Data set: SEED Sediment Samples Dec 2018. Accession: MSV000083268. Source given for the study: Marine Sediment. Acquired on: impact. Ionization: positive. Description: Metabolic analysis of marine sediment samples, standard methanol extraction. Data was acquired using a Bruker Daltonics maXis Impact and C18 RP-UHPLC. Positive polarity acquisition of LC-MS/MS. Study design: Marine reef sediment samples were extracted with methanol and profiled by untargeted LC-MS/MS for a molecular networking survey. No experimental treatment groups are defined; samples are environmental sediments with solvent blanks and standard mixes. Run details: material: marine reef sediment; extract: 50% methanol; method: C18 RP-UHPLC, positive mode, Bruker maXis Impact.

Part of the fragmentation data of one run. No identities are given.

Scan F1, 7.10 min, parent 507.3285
[507.3279,1000]
[227.2020,100]
[307.2613,54]
[505.3569,46]

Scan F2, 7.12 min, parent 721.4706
[721.4708,1000]
[200.9501,33]
[718.7365,20]
[719.4316,19]

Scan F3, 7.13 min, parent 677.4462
[677.4463,1000]
[200.9520,48]
[674.3820,21]
[218.9196,15]
[336.9228,15]
[675.4636,14]

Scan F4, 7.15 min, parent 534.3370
[534.3380,1000]
[531.3500,194]
[532.3554,150]
[90.9780,24]
[89.0615,20]

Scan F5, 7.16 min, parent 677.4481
[677.4434,1000]
[200.9519,123]
[675.4125,98]
[674.4177,42]
[140.0678,41]
[158.9625,41]
[216.9216,38]

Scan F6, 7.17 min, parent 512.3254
[512.3246,1000]
[287.0657,52]
[509.3085,24]
[227.2040,22]
[510.3148,21]
[133.0880,21]

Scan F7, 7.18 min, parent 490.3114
[490.3104,1000]
[487.3268,93]
[265.0846,34]
[488.3636,28]
[90.9772,24]
[185.1110,21]
[158.9658,20]

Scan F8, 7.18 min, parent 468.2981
[468.2971,1000]
[89.0602,22]
[243.1008,19]

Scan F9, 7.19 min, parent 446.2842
[446.2845,1000]
[443.2886,37]
[89.0594,34]
[128.9535,31]
[133.0849,22]
[194.9328,22]
[443.3431,21]

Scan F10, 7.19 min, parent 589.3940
[589.3915,1000]
[587.3575,75]
[80.9475,37]
[587.4261,35]
[586.3215,33]

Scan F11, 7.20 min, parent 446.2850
[446.2830,1000]
[443.3294,98]
[444.3027,56]
[444.3454,41]

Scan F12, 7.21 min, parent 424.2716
[424.2692,1000]

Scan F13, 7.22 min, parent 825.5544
[825.5568,1000]
[226.9511,20]
[304.2384,15]
[303.2300,13]
[783.1425,10]

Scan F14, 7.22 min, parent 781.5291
[781.5281,1000]

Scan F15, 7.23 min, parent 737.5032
[737.5024,1000]
[200.9502,5]

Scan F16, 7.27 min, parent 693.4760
[693.4747,1000]
[690.3954,40]
[226.9531,39]
[128.9545,31]
[90.9758,30]
[216.9226,30]
[561.3888,25]
[282.8866,25]
[691.9193,25]
[650.3923,23]

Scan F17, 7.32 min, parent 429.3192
[429.3183,1000]
[311.2930,137]
[312.2940,18]

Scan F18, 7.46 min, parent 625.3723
[622.0283,1000]
[623.0320,278]
[540.0056,117]
[477.9897,49]
[558.0191,41]

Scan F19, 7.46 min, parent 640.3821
[640.3804,1000]
[596.0237,160]
[596.3760,112]
[596.6831,99]
[158.9622,58]
[626.0383,57]
[227.1973,47]

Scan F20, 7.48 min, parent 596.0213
[596.0191,1000]
[200.9520,84]
[563.3517,76]
[552.3229,75]
[551.9944,74]
[227.1974,65]
[563.8589,57]
[592.8444,53]
[80.9486,46]
[308.2732,42]

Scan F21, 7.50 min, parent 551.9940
[551.9930,1000]
[548.8237,274]
[519.3341,184]
[519.8356,119]
[525.2889,94]
[158.9651,87]
[520.3347,56]

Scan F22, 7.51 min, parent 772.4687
[772.4672,1000]
[307.2621,54]
[226.9502,42]
[706.4286,32]
[706.9352,19]
[133.0842,19]
[769.4605,14]
[309.2767,13]
[770.4628,12]
[200.9525,12]
[177.1109,11]
[747.4403,10]
[769.8187,10]
[172.0858,9]
[89.0567,9]
[633.4297,9]
[376.3223,9]
[137.1382,9]

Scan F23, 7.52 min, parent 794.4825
[794.4806,1000]
[728.4438,48]
[307.2599,45]
[728.9470,39]
[133.0896,15]
[226.9502,13]
[791.4785,11]
[768.1215,9]
[90.9777,9]

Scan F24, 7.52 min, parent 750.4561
[750.4567,1000]
[133.0845,24]
[307.2635,23]
[216.9205,19]
[747.4739,15]
[226.9509,11]
[90.9779,11]
[748.4676,11]
[308.2633,11]
[428.8465,10]
[684.4195,10]
[158.9649,9]
[177.1127,9]

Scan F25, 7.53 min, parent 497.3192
[497.3183,1000]
[90.9766,40]
[226.9507,33]
[158.9639,25]
[494.2944,19]
[128.9523,14]

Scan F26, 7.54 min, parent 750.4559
[750.4549,1000]
[307.2630,38]
[226.9517,18]
[684.4094,18]
[684.9112,13]
[158.9635,10]
[133.0894,9]
[308.2685,9]
[747.4202,9]
[216.9249,9]
[497.3036,9]

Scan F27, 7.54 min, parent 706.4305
[706.4309,1000]
[307.2597,34]
[158.9654,30]
[226.9504,29]
[703.4131,23]
[368.8837,21]
[177.1111,18]
[640.3826,18]
[680.4145,17]
[644.0165,12]

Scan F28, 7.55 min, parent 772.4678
[772.4678,1000]
[706.4249,172]
[706.9300,94]
[226.9517,88]
[255.2302,56]
[158.9662,35]
[133.0852,31]
[707.4662,24]
[707.9408,22]
[128.9571,20]
[140.0669,19]

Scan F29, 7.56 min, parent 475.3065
[475.3054,1000]
[147.1040,20]
[200.9525,19]
[473.3440,19]
[80.9490,16]

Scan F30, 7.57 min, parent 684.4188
[684.4153,1000]
[307.2608,49]
[507.2688,32]
[681.3964,29]
[216.9239,21]
[255.2314,17]
[218.9167,16]
[245.2316,14]

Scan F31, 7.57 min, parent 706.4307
[706.4279,1000]
[507.2685,62]
[644.0124,44]
[226.9499,43]
[640.3957,38]
[703.4501,29]
[200.9511,25]
[190.9252,23]
[128.9511,19]
[308.2674,18]
[181.0760,17]
[177.1141,17]

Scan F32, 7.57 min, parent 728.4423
[728.4412,1000]
[255.2316,96]
[662.4045,87]
[200.9540,70]
[507.2728,64]
[158.9627,56]
[216.9288,51]
[226.9534,51]
[724.7823,47]
[128.9540,44]

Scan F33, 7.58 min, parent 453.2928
[453.2924,1000]

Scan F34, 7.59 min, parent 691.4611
[691.4604,1000]
[688.4699,304]
[689.4694,75]
[687.4644,33]
[226.9504,26]
[662.4037,18]
[662.9059,14]
[647.0568,14]
[128.9517,13]
[216.9250,13]

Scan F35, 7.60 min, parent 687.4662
[687.4651,1000]
[684.9202,219]
[684.4170,196]
[685.4196,111]
[255.2337,57]
[226.9511,30]
[685.9233,25]
[158.9642,25]
[227.1983,22]
[662.0591,20]
[619.3916,20]
[216.9217,19]

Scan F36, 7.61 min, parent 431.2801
[431.2784,1000]
[158.9640,244]
[226.9483,125]
[90.9778,109]
[257.2320,86]
[429.2154,69]

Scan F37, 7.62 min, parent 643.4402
[643.4403,1000]
[640.3887,58]
[640.8893,49]
[641.3904,33]
[255.2334,16]
[128.9542,14]
[641.9001,9]
[90.9778,9]

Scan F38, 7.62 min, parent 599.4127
[599.4136,1000]
[200.9496,15]
[596.8673,10]
[596.3649,10]
[255.2320,10]
[597.3734,5]

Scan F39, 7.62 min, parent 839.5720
[839.5690,1000]
[226.9520,38]
[772.4725,20]
[158.9650,15]
[836.5126,15]
[773.4850,13]
[140.0673,13]

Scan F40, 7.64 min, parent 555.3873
[555.3868,1000]
[261.1321,10]

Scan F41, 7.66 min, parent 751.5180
[751.5173,1000]
[750.4563,5]

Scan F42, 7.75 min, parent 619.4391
[619.4399,1000]
[540.0073,99]
[477.9904,35]
[558.0183,34]
[393.9728,24]
[475.9941,20]
[455.9908,19]
[415.9721,14]
[413.9744,14]
[331.9531,11]
[289.9428,8]
[351.9590,7]
[541.0087,7]
[457.9827,7]

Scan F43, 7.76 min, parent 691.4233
[691.4222,1000]
[226.9520,47]
[216.9223,46]
[519.2635,22]
[352.9004,18]
[551.3151,16]

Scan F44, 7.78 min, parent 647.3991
[647.3980,1000]
[307.2634,21]
[226.9510,9]
[644.0007,7]

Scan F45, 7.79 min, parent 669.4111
[669.4095,1000]
[200.9527,283]
[603.3760,225]
[603.8691,198]
[604.3743,123]
[216.9220,115]
[667.4465,69]
[190.9255,49]

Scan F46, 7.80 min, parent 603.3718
[603.3719,1000]
[307.2619,11]
[582.0163,7]
[200.9500,6]
[128.9541,6]
[216.9291,5]
[89.0608,5]

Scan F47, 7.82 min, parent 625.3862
[622.0286,1000]
[623.0310,275]
[540.0065,138]
[625.3839,102]
[477.9882,48]

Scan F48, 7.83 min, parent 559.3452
[559.3445,1000]
[307.2605,16]

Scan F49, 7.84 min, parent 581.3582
[581.3582,1000]
[307.2653,10]
[515.3146,8]
[579.3591,6]
[133.0839,6]
[166.0910,6]

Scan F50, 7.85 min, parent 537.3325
[537.3316,1000]
[307.2620,15]
[200.9534,10]
[133.0857,7]
[89.0602,6]

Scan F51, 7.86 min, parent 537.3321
[537.3314,1000]
[307.2630,19]
[200.9552,6]

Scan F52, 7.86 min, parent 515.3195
[515.3186,1000]
[307.2628,17]
[81.0697,6]

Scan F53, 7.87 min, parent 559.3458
[559.3452,1000]
[493.3035,67]
[216.9205,43]
[493.8105,39]
[226.9519,38]
[158.9639,30]
[515.8279,27]

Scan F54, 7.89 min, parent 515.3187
[515.3182,1000]
[307.2609,23]
[128.9511,14]
[513.3450,10]

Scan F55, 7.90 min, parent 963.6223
[963.6221,1000]
[226.9511,20]
[307.2708,7]
[218.9195,6]
[216.9200,5]

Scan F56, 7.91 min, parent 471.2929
[471.2909,1000]
[307.2683,36]
[140.0669,33]
[200.9516,32]
[81.0695,29]

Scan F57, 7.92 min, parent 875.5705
[875.5692,1000]

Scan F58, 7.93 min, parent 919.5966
[919.5956,1000]
[644.0143,14]
[226.9496,13]
[158.9627,7]
[787.5238,7]
[788.5105,7]
[90.9795,6]
[304.2596,6]
[917.5673,6]

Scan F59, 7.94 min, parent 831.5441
[831.5443,1000]

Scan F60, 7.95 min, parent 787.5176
[787.5178,1000]
